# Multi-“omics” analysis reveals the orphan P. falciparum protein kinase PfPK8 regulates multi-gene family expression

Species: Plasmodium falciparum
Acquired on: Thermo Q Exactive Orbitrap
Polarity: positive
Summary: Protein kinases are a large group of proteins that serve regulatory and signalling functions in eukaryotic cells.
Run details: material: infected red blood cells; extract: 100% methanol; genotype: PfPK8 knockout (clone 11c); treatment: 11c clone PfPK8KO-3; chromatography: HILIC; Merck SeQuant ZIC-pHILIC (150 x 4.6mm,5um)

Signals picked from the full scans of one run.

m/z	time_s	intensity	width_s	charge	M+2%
477.132	574	1.8e6	10	-	-
477.262	576	1.2e6	15	-	-
239.131	579	9.0e6	5	1	-
477.277	579	2.0e6	6	-	-
239.079	583	8.9e6	7	1	-
239.138	583	4.9e6	8	-	-
373.233	584	3.7e6	55	-	-
239.146	584	2.5e6	23	-	-
343.198	584	2.1e6	22	-	-
477.132	584	2.1e6	6	-	-
239.009	584	1.3e6	9	-	-
834.352	584	1.2e6	30	-	-
239.202	585	1.2e6	10	-	-
477.278	588	2.0e6	16	-	-
508.415	598	1.7e6	41	1	-
477.146	598	1.2e6	6	-	-
130.050	599	5.2e6	21	-	-
656.300	599	1.5e6	17	-	-
258.279	599	1.4e6	38	1	-
239.080	600	8.6e6	10	-	-
239.065	600	2.4e6	8	-	-
239.131	602	9.5e6	29	-	-
239.072	602	6.1e6	8	-	-
655.296	602	4.3e6	21	-	-
417.198	603	1.1e7	22	1	4
270.315	603	3.3e6	55	-	-
477.277	603	1.8e6	12	-	-
137.046	608	6.0e7	11	1	-
375.144	608	3.3e6	8	1	-
239.085	609	6.5e6	30	-	-
477.147	609	1.1e6	13	-	-
405.188	611	2.2e6	15	-	-
120.081	611	1.8e6	15	-	-
239.205	611	1.2e6	8	-	-
302.124	611	1.1e6	9	-	-
166.086	612	1.2e7	14	1	-
239.152	614	1.2e6	14	-	-
404.185	616	1.1e7	14	-	-
145.097	618	1.6e6	20	-	-
239.079	619	9.3e6	6	-	-
477.132	620	2.4e6	8	-	-
239.131	624	1.3e7	11	-	-
477.277	624	3.3e6	14	1	-
239.072	627	9.4e6	7	-	-
239.145	627	3.8e6	15	-	-
242.105	627	3.2e6	26	-	-
477.112	627	2.4e6	10	-	-
239.058	627	2.0e6	10	-	-
239.206	627	1.6e6	6	-	-
953.402	628	7.3e6	21	1	28
953.903	628	1.7e6	18	1	-
834.853	628	1.7e6	18	1	-
1072.450	628	1.3e6	13	2	-
715.303	629	3.0e7	22	1	20
450.194	629	2.0e6	81	-	-
99.092	629	1.7e6	23	-	-
1191.499	629	1.2e6	20	2	-
239.105	630	8.2e8	25	1	4
477.204	630	2.8e8	20	1	10
481.201	630	1.2e6	18	-	-
834.352	631	2.2e6	19	1	-
239.080	632	1.1e7	15	1	5
477.132	632	3.1e6	11	1	-
477.296	634	1.3e6	12	-	-
425.206	634	1.3e6	17	-	-
239.152	636	2.4e6	11	-	-
475.222	637	1.8e6	13	1	-
975.384	640	2.2e6	91	-	-
737.285	641	3.4e6	12	1	19
171.149	641	1.2e6	59	-	-
499.187	642	4.0e6	8	1	10
238.115	642	2.6e6	13	2	-
342.169	642	1.6e6	111	1	-
370.200	643	1.3e7	11	1	5
239.073	643	3.2e6	3	-	-
128.070	643	1.6e6	31	-	-
515.160	643	1.4e6	10	1	16
261.088	645	3.7e6	12	1	5
277.062	646	2.1e6	12	-	-
132.102	650	4.3e7	13	1	-
318.166	650	2.9e6	12	1	-
261.144	650	2.2e6	14	1	-
137.046	650	1.9e6	12	1	-
86.096	650	1.8e6	7	-	-
269.088	650	1.9e6	11	1	-
384.187	653	1.1e7	16	1	3
440.250	653	4.1e6	20	1	5
406.170	653	1.3e6	14	1	-
204.123	660	2.0e6	15	1	-
334.161	669	1.6e6	20	1	-
298.151	669	1.1e6	15	1	-
118.086	673	5.1e6	15	1	-
132.102	678	3.3e7	13	1	-
86.096	678	1.5e6	9	1	-
187.108	682	4.6e7	17	1	1
217.118	687	2.5e7	18	1	1
230.248	688	2.6e6	55	1	-
150.058	692	1.3e7	11	1	5
133.032	692	1.5e6	13	1	3
188.071	694	3.0e6	16	1	-
205.097	695	9.0e6	16	1	-
227.079	695	1.1e6	16	1	-
213.098	709	9.1e6	19	1	1
227.114	709	3.2e6	13	1	-
244.093	710	4.6e6	12	1	-
253.129	723	2.2e6	15	1	-
152.057	737	1.3e7	12	1	-
212.095	738	1.8e7	236	-	-
149.023	738	1.5e6	151	1	-
130.086	741	4.4e7	13	1	-
247.058	741	2.3e6	15	1	-
255.101	745	3.5e6	15	1	4
118.077	746	1.4e6	8	1	-
118.086	748	4.8e7	11	1	-
713.067	752	2.4e6	26	1	82
332.075	753	2.0e6	16	1	-
711.070	753	1.9e6	24	1	-
116.071	763	9.8e7	10	1	-
348.070	763	1.6e6	37	1	-
100.076	763	1.1e6	311	1	-
327.130	767	1.4e7	12	1	-
116.079	767	1.4e6	11	1	-
378.151	771	1.1e6	14	-	-
165.055	772	2.3e6	14	1	-
182.081	773	2.3e7	14	1	1
136.076	773	1.3e6	14	1	-
204.063	774	1.8e6	14	1	-
230.113	784	1.7e7	15	1	1
166.053	799	3.4e6	12	1	5
330.073	799	2.2e6	25	1	5
233.113	801	1.9e6	14	1	-
213.098	806	3.1e6	17	1	-
348.070	813	5.1e7	13	1	2
247.092	813	1.5e6	12	1	-
136.062	813	1.3e6	13	1	-
695.133	814	2.4e6	11	1	6
385.129	815	1.8e7	13	1	5
370.052	815	1.9e6	17	-	-
489.266	817	1.5e6	12	1	-
277.103	820	3.2e6	12	1	-
214.091	821	1.2e6	30	1	-
246.181	825	5.1e6	15	1	-
183.086	831	2.3e6	12	-	-
251.069	833	5.5e6	11	1	5
263.087	833	5.3e6	11	1	-
170.058	833	1.7e6	11	-	-
308.128	838	2.1e6	5	-	-
303.068	839	1.5e6	13	1	-
524.058	839	1.4e6	12	-	-
428.035	839	1.2e6	13	1	-
664.116	840	5.8e7	14	1	6
332.562	840	5.6e7	12	2	-
542.068	840	6.2e6	13	1	-
123.055	840	2.5e6	13	-	-
308.139	843	1.5e6	15	-	-
971.200	843	3.8e6	13	1	17
308.091	844	2.5e8	15	1	4
179.048	844	1.3e6	14	-	-
615.174	845	9.1e6	13	1	15
490.250	845	1.9e6	15	1	-
308.062	846	3.7e6	10	-	-
308.128	846	3.2e6	8	-	-
308.120	847	1.9e6	17	-	-
461.271	849	4.7e6	14	-	-
360.224	849	2.2e6	12	1	-
244.202	852	1.3e6	110	-	-
462.275	852	1.1e6	14	1	-
384.115	853	2.7e6	12	1	-
362.076	853	2.6e6	11	1	-
473.119	854	1.7e7	13	1	4
344.065	854	6.1e6	12	-	-
112.050	854	2.7e6	12	1	-
237.063	854	2.5e6	12	2	-
198.097	855	6.9e6	11	1	1
330.073	855	2.4e6	22	-	-
495.101	859	1.5e6	11	1	-
132.065	860	3.0e7	13	1	1
258.110	863	5.8e7	12	1	2
316.150	863	2.1e6	11	1	-
205.082	863	1.5e6	10	1	-
120.065	864	1.6e7	12	1	-
102.055	864	3.8e6	15	-	-
295.113	864	1.9e6	13	-	-
148.050	865	2.7e6	18	-	-
170.042	866	2.7e6	17	-	-
148.060	868	1.7e8	15	1	1
130.050	868	1.8e7	15	1	-
306.129	869	1.8e6	13	1	-
148.075	870	2.4e6	13	1	-
425.044	870	1.3e6	14	1	-
148.044	871	2.1e6	10	-	-
249.108	872	1.2e7	13	1	2
271.090	872	1.1e6	12	1	-
132.077	873	3.1e7	11	1	-
302.134	874	2.4e6	20	1	-
375.223	874	1.7e6	12	1	-
148.073	874	1.2e6	4	-	-
231.097	877	3.1e6	20	-	-
90.055	879	4.6e6	10	1	-
156.077	880	4.7e7	11	1	1
215.618	880	2.5e6	12	-	-
195.080	880	1.2e6	9	-	-
110.071	881	1.4e6	9	-	-
430.229	881	1.2e6	13	1	-
134.045	882	2.1e7	9	1	-
306.058	882	1.3e6	7	-	-
116.034	882	1.1e6	10	-	-
262.051	884	1.6e6	23	-	-
608.088	886	1.3e6	14	-	-
339.143	887	1.2e6	10	-	-
184.073	889	1.1e9	16	1	1
185.070	889	2.9e6	16	-	-
124.999	889	2.8e6	16	-	-
367.090	889	1.6e6	11	-	-
98.984	889	1.5e6	10	-	-
331.254	889	1.3e6	77	-	-
245.113	890	1.2e7	17	-	-
325.043	890	3.6e6	14	1	-
508.109	890	2.0e6	15	1	-
367.139	891	1.4e8	12	1	2
184.090	891	1.9e7	10	-	-
428.179	891	1.4e7	13	1	4
184.046	891	4.7e6	11	-	-
550.205	892	7.3e6	8	1	-
300.084	892	1.6e6	13	-	-
184.067	895	1.2e7	8	-	-
246.116	895	1.5e6	14	-	-
389.121	895	1.4e6	16	-	-
184.095	898	7.9e6	8	-	-
263.052	898	2.2e6	11	-	-
206.055	898	1.7e6	23	-	-
147.076	898	2.2e8	10	1	1
130.050	898	5.3e7	11	1	1
276.728	898	2.3e6	143	2	-
148.073	898	1.5e6	9	-	-
397.150	899	4.0e6	9	1	-
215.087	899	1.9e6	12	1	-
147.062	900	2.2e6	10	-	-
147.086	900	2.0e6	7	-	-
214.084	904	2.9e7	12	-	-
336.048	905	4.1e6	10	1	-
404.213	905	2.2e6	12	1	-
147.064	905	1.8e6	5	-	-
414.163	906	7.5e6	12	1	3
431.073	906	3.6e6	11	1	-
191.066	906	2.7e6	12	1	-
489.114	909	8.7e6	13	1	-
335.064	909	1.3e6	12	-	-
231.097	911	1.1e8	11	1	1
133.061	911	2.5e7	11	1	1
245.061	911	6.8e6	10	2	-
276.155	911	2.6e6	12	1	-
349.054	911	2.2e6	13	1	-
378.071	911	1.5e6	10	-	-
361.183	911	1.4e6	12	1	-
485.199	913	1.0e7	12	1	4
244.165	916	1.1e7	18	1	2
288.155	917	2.0e6	20	1	8
104.071	923	3.9e7	11	1	-
87.044	923	2.2e6	10	1	-
86.060	923	1.4e6	6	-	-
211.084	928	1.4e6	11	-	-
248.088	931	2.1e6	10	1	-
122.081	932	1.1e7	15	1	-
216.063	935	1.8e6	12	-	-
319.072	936	3.9e6	13	1	4
98.984	936	1.8e6	11	-	-
324.059	936	1.7e6	12	1	-
196.961	937	2.3e6	11	-	-
106.050	939	1.0e7	13	1	1
142.026	945	1.3e7	14	-	-
308.091	945	2.4e6	55	-	-
418.204	946	1.6e6	12	1	4
283.045	948	7.2e6	12	1	-
424.064	948	2.3e6	10	1	3
348.140	952	1.3e6	13	1	-
584.089	960	1.5e6	12	1	6
447.067	968	5.6e6	12	1	4
186.016	969	1.5e6	12	1	-
241.031	969	1.2e6	12	1	-
389.132	973	3.4e6	13	1	4
502.250	973	1.4e6	12	1	5
251.629	974	2.1e6	11	2	-
191.066	976	1.6e6	11	1	-
284.172	977	1.9e6	24	-	-
262.140	979	5.5e6	11	1	2
134.045	980	1.2e6	12	-	-
177.051	981	3.1e6	11	1	1
364.065	985	3.6e6	12	1	2
399.144	989	8.9e6	18	1	5
744.083	989	1.9e6	13	1	8
277.103	989	1.8e6	11	1	-
374.156	992	1.1e7	13	1	-
204.134	1002	1.5e6	16	1	6
340.081	1008	1.2e6	12	1	3
427.095	1008	1.1e6	12	1	10
277.103	1013	1.1e6	12	1	-
203.053	1017	2.3e6	12	1	2
263.087	1017	2.0e6	20	-	-
198.097	1018	3.6e6	16	1	-
261.037	1018	1.2e6	11	1	-
249.072	1024	3.0e6	12	1	-
219.134	1024	1.6e6	12	1	-
613.159	1029	6.6e6	12	1	12
711.126	1029	1.2e6	13	1	21
307.083	1030	2.1e6	11	2	-
210.061	1060	1.4e6	12	1	-
424.102	1085	1.1e6	11	1	5
131.118	1134	4.5e6	20	1	-
104.107	1180	3.5e7	18	1	-
265.112	1209	5.5e6	34	1	5
357.249	1268	2.0e6	13	1	2
309.165	1268	1.7e6	29	-	-
203.150	1274	2.0e6	14	1	-
189.160	1288	1.0e7	12	1	1
133.097	1318	3.2e6	14	-	-
116.071	1318	1.1e6	14	1	-
130.086	1360	5.1e6	14	1	-
147.113	1361	3.1e7	14	1	-
169.095	1361	1.8e6	19	1	-
293.218	1361	1.7e6	12	1	1
175.119	1420	4.4e7	20	1	-
526.883	1571	4.8e6	14	1	-
252.928	1571	3.0e6	16	1	3
610.865	1571	2.1e6	14	-	-
884.794	1571	1.3e6	13	-	-
128.953	1572	5.0e7	17	1	1
234.918	1572	1.8e7	16	1	1
274.910	1572	1.0e7	15	1	-
340.882	1572	8.3e6	15	1	2
318.900	1572	8.0e6	16	1	2
296.918	1572	7.7e6	16	-	-
380.900	1572	4.8e6	16	1	-
380.874	1572	4.4e6	14	1	5
446.846	1572	4.1e6	14	1	-
464.883	1572	3.4e6	14	1	3
486.865	1572	2.6e6	14	1	3
716.829	1572	2.4e6	14	1	-
424.864	1572	2.1e6	14	1	-
552.810	1572	1.4e6	14	-	-
168.946	1573	1.9e7	16	1	1
548.865	1573	3.3e6	15	1	4
632.847	1573	3.0e6	14	1	-
212.936	1573	2.3e6	16	-	-
274.934	1573	1.9e6	16	-	-
570.847	1573	1.9e6	14	1	3
654.829	1573	1.6e6	13	1	-
402.882	1574	4.1e6	16	1	3
358.918	1574	2.4e6	16	1	-
800.812	1574	2.0e6	14	1	6
694.848	1574	1.7e6	13	1	-
778.830	1574	1.3e6	14	1	-
176.875	1617	1.2e7	15	1	21
94.930	1617	5.0e6	18	-	-
276.832	1617	1.8e6	15	1	30
232.842	1617	1.3e6	15	1	27
314.787	1617	1.3e6	15	1	35
376.788	1617	1.3e6	15	1	38
212.095	1678	5.7e6	24	1	-
276.196	1691	3.2e6	19	-	-
149.023	1691	1.2e6	47	-	-
279.159	1694	2.9e6	19	1	-
285.254	1694	1.9e6	20	-	-
393.312	1694	1.8e6	22	1	-
497.336	1694	1.5e6	13	-	-
145.097	1695	3.1e6	49	1	-
340.224	1695	2.3e6	8	-	-
158.154	1695	2.1e6	15	-	-
398.326	1695	1.6e6	16	1	-
349.265	1695	1.3e6	26	-	-
227.175	1696	3.7e7	41	1	-
215.175	1696	1.3e7	41	-	-
192.138	1696	5.2e6	17	1	-
230.248	1696	2.2e6	17	1	-
412.342	1696	1.3e6	16	-	-
453.258	1697	1.2e6	4	-	-
341.764	1698	5.8e6	38	-	-
313.248	1698	2.0e6	35	-	-
475.325	1698	1.7e6	30	-	-
334.259	1698	1.6e6	33	-	-
467.323	1698	1.1e6	27	-	-
401.264	1699	3.3e7	35	1	-
441.343	1699	3.8e6	31	-	-
453.276	1699	3.2e6	8	-	-
216.179	1699	1.8e6	34	-	-
198.149	1700	2.3e6	41	-	-
247.165	1701	1.6e6	31	-	-
340.315	1702	2.6e6	9	2	-
243.170	1703	5.4e6	45	-	-
469.339	1703	3.3e6	34	-	-
351.250	1703	3.0e6	30	-	-
340.259	1704	3.2e8	38	2	-
453.343	1704	2.5e8	34	1	4
472.376	1704	2.3e6	30	1	-
128.071	1704	1.7e6	53	-	-
227.677	1704	1.2e6	22	-	-
454.848	1705	1.3e6	11	-	-
451.328	1705	1.2e6	27	-	-
340.303	1707	4.3e6	7	2	-
453.411	1707	3.2e6	6	1	-
